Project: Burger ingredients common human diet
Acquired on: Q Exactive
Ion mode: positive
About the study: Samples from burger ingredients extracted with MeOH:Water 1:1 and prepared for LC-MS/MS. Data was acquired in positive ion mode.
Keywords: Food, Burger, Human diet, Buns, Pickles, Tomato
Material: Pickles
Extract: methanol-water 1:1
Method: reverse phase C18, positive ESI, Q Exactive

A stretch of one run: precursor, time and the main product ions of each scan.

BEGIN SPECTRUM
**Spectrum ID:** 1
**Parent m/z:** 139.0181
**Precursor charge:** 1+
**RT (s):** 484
56.965|100
97.992|9
END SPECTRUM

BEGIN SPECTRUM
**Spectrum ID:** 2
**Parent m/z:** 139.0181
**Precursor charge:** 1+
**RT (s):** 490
56.965|100
97.992|10
END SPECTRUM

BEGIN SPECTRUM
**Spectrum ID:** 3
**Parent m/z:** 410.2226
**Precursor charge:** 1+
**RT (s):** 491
211.064|4
229.075|19
241.112|4
247.086|3
251.096|7
269.106|22
333.174|15
351.185|16
369.196|100
387.207|31
END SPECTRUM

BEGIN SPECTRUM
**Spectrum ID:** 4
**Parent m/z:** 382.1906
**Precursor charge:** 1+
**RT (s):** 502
279.163|11
297.175|26
315.184|6
323.153|43
341.164|100
343.849|3
359.174|63
END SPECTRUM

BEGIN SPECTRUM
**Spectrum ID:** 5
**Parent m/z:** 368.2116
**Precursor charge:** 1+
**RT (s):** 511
291.163|4
309.174|44
327.185|100
345.196|16
END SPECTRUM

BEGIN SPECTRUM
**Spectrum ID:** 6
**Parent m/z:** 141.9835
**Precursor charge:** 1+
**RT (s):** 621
59.931|15
100.957|26
113.107|10
118.968|100
141.984|7
END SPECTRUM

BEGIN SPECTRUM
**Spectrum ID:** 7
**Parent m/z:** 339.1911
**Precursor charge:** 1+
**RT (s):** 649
62.982|11
121.101|4
135.003|5
311.165|4
321.181|14
339.192|100
END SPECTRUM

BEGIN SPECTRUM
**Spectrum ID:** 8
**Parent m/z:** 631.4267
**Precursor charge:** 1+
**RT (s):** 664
317.179|79
335.153|13
335.189|100
353.202|9
358.204|10
END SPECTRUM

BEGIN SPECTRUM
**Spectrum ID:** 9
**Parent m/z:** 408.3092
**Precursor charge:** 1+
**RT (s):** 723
73.978|4
81.019|100
94.026|32
108.042|6
122.058|5
136.074|13
137.081|5
150.089|14
160.873|4
164.105|11
178.120|16
192.137|10
206.152|14
220.168|5
221.175|31
236.162|6
248.163|8
250.178|93
266.173|31
291.888|5
355.156|4
END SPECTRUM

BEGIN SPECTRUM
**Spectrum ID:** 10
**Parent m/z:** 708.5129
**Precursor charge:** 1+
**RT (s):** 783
54.892|5
57.071|33
64.096|5
116.980|6
187.104|6
283.020|6
319.121|7
327.080|20
383.142|43
417.988|7
439.205|61
495.267|100
551.326|34
607.393|18
663.462|10
END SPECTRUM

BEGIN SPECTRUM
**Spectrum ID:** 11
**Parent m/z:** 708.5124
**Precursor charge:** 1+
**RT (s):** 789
57.071|43
91.980|4
117.977|4
120.937|5
236.861|4
295.363|5
327.079|22
383.142|47
405.043|5
439.204|81
440.335|5
495.267|100
503.184|4
551.329|35
607.392|19
663.451|12
END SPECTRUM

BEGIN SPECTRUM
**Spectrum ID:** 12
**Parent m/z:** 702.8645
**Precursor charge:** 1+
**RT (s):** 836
90.977|62
158.964|69
226.952|100
294.939|5
362.926|8
END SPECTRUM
